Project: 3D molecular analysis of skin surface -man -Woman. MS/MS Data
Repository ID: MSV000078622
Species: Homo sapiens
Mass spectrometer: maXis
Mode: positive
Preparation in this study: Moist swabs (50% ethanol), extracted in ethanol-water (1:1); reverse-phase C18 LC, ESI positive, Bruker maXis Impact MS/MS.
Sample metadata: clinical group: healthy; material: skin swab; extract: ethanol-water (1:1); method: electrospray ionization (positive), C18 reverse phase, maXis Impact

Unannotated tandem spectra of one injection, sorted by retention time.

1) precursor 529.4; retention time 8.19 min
strong (>30%): 254.9 381.3 496.3 529.4 529.4
medium (5-30%): 226.6 261.3 415.3 430.2 464.9 469.6 492.2 510.4 529.1 529.2 529.5
weak (<5%): 507.5

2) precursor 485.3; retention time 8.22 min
strong (>30%): 485.3
medium (5-30%): 86.6 220.2 297.0 308.3 419.2 437.3 443.3
weak (<5%): 452.3 483.4

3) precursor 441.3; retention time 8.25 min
strong (>30%): 175.1 184.9 321.4 332.2 441.3
medium (5-30%): 138.0 224.0 238.0 308.0 397.4 399.2 434.4

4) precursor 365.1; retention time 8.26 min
strong (>30%): 365.1
medium (5-30%): 76.9 117.8 120.5 159.0 163.1 226.9 239.6 247.9 252.9 304.3 315.4 320.9 337.7 341.8 344.1 363.2
weak (<5%): 341.2 346.2 346.4 363.3

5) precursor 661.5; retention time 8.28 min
strong (>30%): 661.5
medium (5-30%): 140.6 175.4 214.4 241.8 242.8 249.2 283.3 296.8 311.3 325.8 334.6 403.2 406.6 434.0 476.9 483.4 521.3 603.8 616.8 640.5 641.4 641.7 658.4 658.9 659.4 659.5 659.9

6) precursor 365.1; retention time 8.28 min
strong (>30%): 365.1
medium (5-30%): 155.5 159.0 195.9 202.6 218.8 224.7 227.0 228.0 251.9 252.9 255.1 278.3 302.5 333.3 358.2 361.4 361.5 363.2 364.9 365.1
weak (<5%): 99.8 228.0 345.8 365.2

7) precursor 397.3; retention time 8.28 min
strong (>30%): 397.3
medium (5-30%): 123.8 133.1 138.4 201.0 329.2 363.9 369.3 381.3 395.2 395.4
weak (<5%): 254.6

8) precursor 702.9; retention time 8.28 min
strong (>30%): 114.6 133.1 139.0 159.0 184.1 213.1 227.0 227.2 269.3 286.3 294.9 341.3 346.8 362.9 370.0 391.5 398.0 409.8 417.0 431.9 498.9 542.5 563.8 626.8 646.9 659.8 672.4 698.8

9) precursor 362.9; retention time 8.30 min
strong (>30%): 84.0 106.9 143.7 159.0 202.0 203.3 204.8 227.0 227.4 264.2 296.4 360.7 363.2
medium (5-30%): 228.7 361.2

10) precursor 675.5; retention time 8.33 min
strong (>30%): 675.5
medium (5-30%): 100.8 184.9 200.9 294.9 337.1 337.9 354.3 365.1 369.4 406.2 420.9 425.0 466.4 542.4 565.1 566.9 582.7 597.7 626.7 655.1 667.9 671.5 672.3 672.9 673.5 673.8 675.5

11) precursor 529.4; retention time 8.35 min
strong (>30%): 529.4
medium (5-30%): 117.5 244.9 284.2 285.3 321.9 327.3 381.3 382.9 419.4 454.9 465.2 478.0 495.8 515.7 518.9 529.3 529.5 529.6
weak (<5%): 256.6 291.2

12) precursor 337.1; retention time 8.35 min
strong (>30%): 75.4 76.0 128.1 130.9 185.4 280.3 319.3 335.2 337.1
medium (5-30%): 107.9 128.2 142.9 207.2 224.1 263.2 298.0 320.3 334.4 335.2 337.0 337.5

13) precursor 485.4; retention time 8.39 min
strong (>30%): 485.4
medium (5-30%): 139.1 153.5 175.1 177.6 201.0 241.8 252.6 284.9 304.6 342.6 344.5 348.9 352.0 352.9 408.2 421.2 443.0 447.0 454.8 461.9 464.4 482.1 482.3 483.2 483.4 485.1 485.2

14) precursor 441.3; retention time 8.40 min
strong (>30%): 441.4
medium (5-30%): 75.5 116.5 218.9 303.8 338.0 359.2 364.5 370.9 372.8 378.5 432.9 441.3 441.3

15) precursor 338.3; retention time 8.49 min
strong (>30%): 95.0 97.1 107.1 112.1 115.6 139.1 143.1 149.0 149.1 175.1 177.8 184.2 205.2 225.2 254.2 282.3 301.3 305.3 322.3 322.3 338.1 338.3
medium (5-30%): 135.0 186.4 223.2 258.9 268.3 303.3

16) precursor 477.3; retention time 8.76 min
strong (>30%): 232.1 450.2 475.3 477.3
medium (5-30%): 169.1 184.9 248.9 255.9 290.9 317.4 342.4 356.8 365.2 385.4 394.2 410.3 421.2 437.2 440.3 444.8 455.2 455.3 457.4 475.4 477.1 477.2
weak (<5%): 79.8 375.1

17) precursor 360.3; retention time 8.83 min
strong (>30%): 227.0 306.1 360.3
medium (5-30%): 125.1 135.9 158.9 159.0 159.1 166.0 193.1 213.5 218.2 226.8 228.7 249.3 288.9 294.9 337.6 341.3 343.1 344.2 360.4

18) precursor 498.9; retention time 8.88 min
strong (>30%): 182.4 227.0
medium (5-30%): 97.4 123.0 159.0 179.0 179.1 216.4 227.5 228.0 231.9 253.1 294.9 330.2 362.9 363.3 364.9 369.8 383.4 388.9 431.9 497.2 497.4

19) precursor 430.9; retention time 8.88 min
strong (>30%): 211.2 212.0 226.9 228.0 294.9 391.3 429.2
medium (5-30%): 139.6 159.0 195.0 228.4 308.1 311.3 384.3 429.2
weak (<5%): 359.9

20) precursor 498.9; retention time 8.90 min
strong (>30%): 227.0 362.9 430.9 496.3
medium (5-30%): 91.0 137.9 165.4 185.9 187.0 193.3 229.6 235.7 263.1 294.9 298.1 320.9 349.8 367.0 414.1 432.1 432.9 437.2 455.1 467.3 496.5 497.3 498.9 499.1

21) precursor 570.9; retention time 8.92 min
strong (>30%): 184.9 226.9 247.7 266.1 271.0 284.8 516.6 535.9 537.4 563.4 570.9 571.0
medium (5-30%): 219.1 223.6 235.1 270.2 294.9 299.7 317.2 400.2 431.9 432.9 433.0 473.7 499.9 528.0 536.4 569.3

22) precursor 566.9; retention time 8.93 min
strong (>30%): 159.0 226.9 254.2 430.9 432.9 537.5
medium (5-30%): 234.4 250.9 294.9 296.9 343.3 343.5 362.9 369.2 380.8 431.0 431.0 431.2 491.4 498.9 528.3 533.8 556.4 558.2 564.4 564.6 565.1 566.6

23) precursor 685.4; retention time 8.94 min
strong (>30%): 685.4
medium (5-30%): 82.9 98.8 135.1 159.0 284.9 299.1 310.9 311.3 327.1 381.3 446.8 482.8 553.3 594.2 596.7 597.4 617.8 637.8 648.4 648.6 666.1 667.7 682.6 683.5 683.5 683.6 683.9

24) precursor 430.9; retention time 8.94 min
strong (>30%): 159.0 175.5 227.0 363.8
medium (5-30%): 154.8 196.9 225.8 225.9 228.0 294.9 296.9 360.3 362.9 390.9 396.4 414.1 423.9 429.2 429.3 429.3 431.2 431.3
weak (<5%): 206.0

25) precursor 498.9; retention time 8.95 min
strong (>30%): 227.0
medium (5-30%): 75.0 78.8 103.1 110.7 126.8 159.0 170.8 171.0 229.0 235.1 294.9 362.9 430.3 468.1 478.8 499.3

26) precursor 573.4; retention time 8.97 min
strong (>30%): 365.1 570.4 573.4
medium (5-30%): 92.0 148.1 160.0 222.1 226.9 235.1 239.1 247.1 297.3 310.3 319.2 349.3 435.0 477.3 504.4 507.0 537.0 551.4 570.5 570.9 571.4 571.9

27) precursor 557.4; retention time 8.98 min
strong (>30%): 557.4
medium (5-30%): 88.4 105.7 159.0 182.7 227.0 228.0 328.5 362.9 378.0 400.8 411.2 417.7 422.2 470.8 488.1 494.8 504.3 525.0 527.6 550.5 551.8 554.4 555.5
weak (<5%): 227.2 524.5 557.3 557.5

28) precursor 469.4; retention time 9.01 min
strong (>30%): 469.4
medium (5-30%): 92.2 183.2 187.0 226.9 269.2 304.8 314.2 359.2 377.6 381.8 464.0 466.3 469.1 469.3 469.3 469.7
weak (<5%): 75.3 167.4 412.4 469.0

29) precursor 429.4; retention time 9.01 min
strong (>30%): 227.0
medium (5-30%): 91.0 91.8 96.1 159.0 193.2 196.7 202.2 210.5 211.2 226.2 228.0 233.2 251.4 294.9 309.2 362.0 362.9 366.1 387.2 411.3 426.4 427.3 427.3 427.4 429.2 429.3 429.4

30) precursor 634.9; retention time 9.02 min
strong (>30%): 137.4 226.9 362.9 400.2 430.9 567.4 587.3 591.0 616.4 631.5
medium (5-30%): 120.0 144.2 159.0 206.2 223.1 266.9 293.1 294.9 433.0 498.9 499.0 566.9 584.4 593.4 623.3 632.4 634.5 634.6

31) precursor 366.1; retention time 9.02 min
strong (>30%): 366.1
medium (5-30%): 99.8 113.2 144.2 144.3 165.0 184.9 193.1 206.5 252.2 266.3 311.1 320.9 320.9 324.3 363.2 363.4 366.1 366.2
weak (<5%): 180.2

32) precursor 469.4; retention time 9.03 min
strong (>30%): 469.4
medium (5-30%): 75.2 79.8 151.2 201.0 228.8 242.7 289.8 291.8 302.5 360.3 362.5 366.1 383.6 385.5 399.8 402.2 425.5 429.2 429.7 433.8 459.8 469.3
weak (<5%): 230.1 356.0 469.7

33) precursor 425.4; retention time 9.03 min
strong (>30%): 425.4
medium (5-30%): 151.6 182.9 201.9 263.1 263.8 268.2 269.6 271.0 288.7 294.4 300.9 310.8 353.4 361.2 407.1 417.9 419.9 422.6 423.8 425.2 425.2 425.3 425.3
weak (<5%): 211.4 421.8

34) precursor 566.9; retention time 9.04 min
strong (>30%): 82.1 119.5 199.1 226.8 226.9 294.9 315.9 362.9 363.9 430.9 451.4 566.7 566.9
medium (5-30%): 122.1 149.1 159.0 190.7 193.1 224.9 292.9 325.2 327.2 435.2 498.9 499.2 529.9 532.2 566.6

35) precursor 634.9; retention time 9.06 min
strong (>30%): 93.5 108.8 151.2 159.0 209.9 226.9 255.3 302.9 311.3 362.9 371.4 430.9 498.9 566.9 599.4 631.4 632.4 632.4 632.7 634.7 634.9 635.1
medium (5-30%): 95.0 284.1 319.2 583.5 598.4 632.6

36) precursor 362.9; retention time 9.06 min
strong (>30%): 84.2 159.0 186.1 227.0 361.2 362.7 363.3
medium (5-30%): 91.0 108.5 117.1 118.1 194.5 225.1 227.9 230.0 243.3 294.9 300.4 315.7 341.8 351.1 358.5 360.3 361.2 361.2 361.3 363.2 363.2

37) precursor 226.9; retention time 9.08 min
strong (>30%): 159.0 225.1 227.0 227.2 227.2
medium (5-30%): 86.2 91.0 117.0 119.7 152.9 157.0 159.2 160.9 164.0 164.5 187.0 188.0 201.0 208.4 209.0 210.8 225.1 227.0 227.1

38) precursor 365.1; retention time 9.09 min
strong (>30%): 227.0 365.1
medium (5-30%): 107.3 136.8 141.9 159.0 177.3 360.6 361.3 363.2 363.5 365.0 365.2
weak (<5%): 362.1 363.4 363.5

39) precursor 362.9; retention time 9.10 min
strong (>30%): 146.0 159.0 172.1 185.6 194.7 213.2 226.9 228.0 230.1 292.9 327.2 342.1 357.6 361.2 361.2 363.2 363.2
medium (5-30%): 112.9 231.3 294.8 303.4 322.9 360.3 361.3

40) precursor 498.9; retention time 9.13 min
strong (>30%): 227.0
medium (5-30%): 99.2 112.7 148.3 156.9 174.6 177.2 221.8 226.2 226.7 227.3 228.0 273.2 294.9 295.9 296.9 314.9 362.9 366.0 386.9 388.9 432.9 495.8 496.6 497.4
weak (<5%): 144.1

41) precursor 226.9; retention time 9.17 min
strong (>30%): 159.0
medium (5-30%): 91.0 99.0 115.0 118.6 123.3 145.9 149.1 152.5 162.0 185.0 186.0 193.2 196.1 202.0 211.1 225.1 227.0 227.0

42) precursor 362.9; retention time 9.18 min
strong (>30%): 226.9 294.9
medium (5-30%): 78.9 91.0 112.2 135.3 136.0 140.6 158.8 159.0 163.1 174.1 199.2 209.1 216.9 224.0 227.9 238.8 295.9 313.6 345.4 353.6 360.3 361.2 361.3 363.1 363.2 363.2

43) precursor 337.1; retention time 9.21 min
strong (>30%): 337.1
medium (5-30%): 121.1 123.2 134.0 159.0 167.2 217.2 249.1 252.8 263.2 265.3 268.3 295.2 303.3 321.3 335.2 336.9 337.0

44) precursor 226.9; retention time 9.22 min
strong (>30%): 159.0 185.0 227.1
medium (5-30%): 91.0 118.0 138.0 163.0 173.0 185.1 225.1 225.1

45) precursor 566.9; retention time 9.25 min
strong (>30%): 227.0 294.9 362.9 430.9 564.9
medium (5-30%): 85.4 193.7 227.3 228.0 270.9 312.3 328.3 364.9 365.1 365.2 366.8 431.9 498.9 563.4 564.3 564.4 564.6 564.7 564.7 564.7 565.4 566.6 567.1

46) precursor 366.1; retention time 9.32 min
strong (>30%): 366.1
medium (5-30%): 131.2 159.0 197.8 227.0 228.0 250.7 250.9 288.9 293.9 301.5
weak (<5%): 173.2 220.2 366.4

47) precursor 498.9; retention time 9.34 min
strong (>30%): 102.3 159.0 202.9 227.0 292.9 362.9 363.9
medium (5-30%): 86.0 87.2 97.4 100.4 105.5 162.0 184.9 228.0 229.8 294.9 295.1 316.5 331.3 344.9 385.2 428.2 454.6 497.3

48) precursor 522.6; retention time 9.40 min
strong (>30%): 522.6
medium (5-30%): 88.1 91.0 114.7 121.6 205.9 216.9 226.9 264.3 270.3 282.3 298.3 314.2 320.9 352.9 355.9 388.9 409.3 456.8 467.4 499.9 506.4 507.4 509.3 513.4 520.5 522.3 522.8

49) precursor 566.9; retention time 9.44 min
strong (>30%): 227.0 294.9 362.9 430.9
medium (5-30%): 100.1 102.8 106.2 126.8 159.0 213.0 226.6 256.1 286.6 310.4 320.9 331.8 338.3 363.9 366.1 366.1 431.9 498.9 529.9 564.4 564.4 564.7 566.6 567.1

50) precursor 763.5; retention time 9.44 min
strong (>30%): 227.0 763.5 763.6
medium (5-30%): 89.6 184.1 199.2 216.9 218.4 235.1 268.9 272.0 353.0 566.9 624.8 663.4 665.8 692.9 702.9 724.3 728.4 741.5 751.8 759.5 760.2 761.6 761.7 763.4 763.8

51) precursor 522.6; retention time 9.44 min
strong (>30%): 184.9 522.6
medium (5-30%): 122.0 200.7 220.9 242.9 263.1 264.1 270.3 298.3 299.4 313.4 321.0 389.0 408.4 425.3 493.8 513.8 519.5 520.4 520.5 520.6 520.9 522.2 522.5 522.8
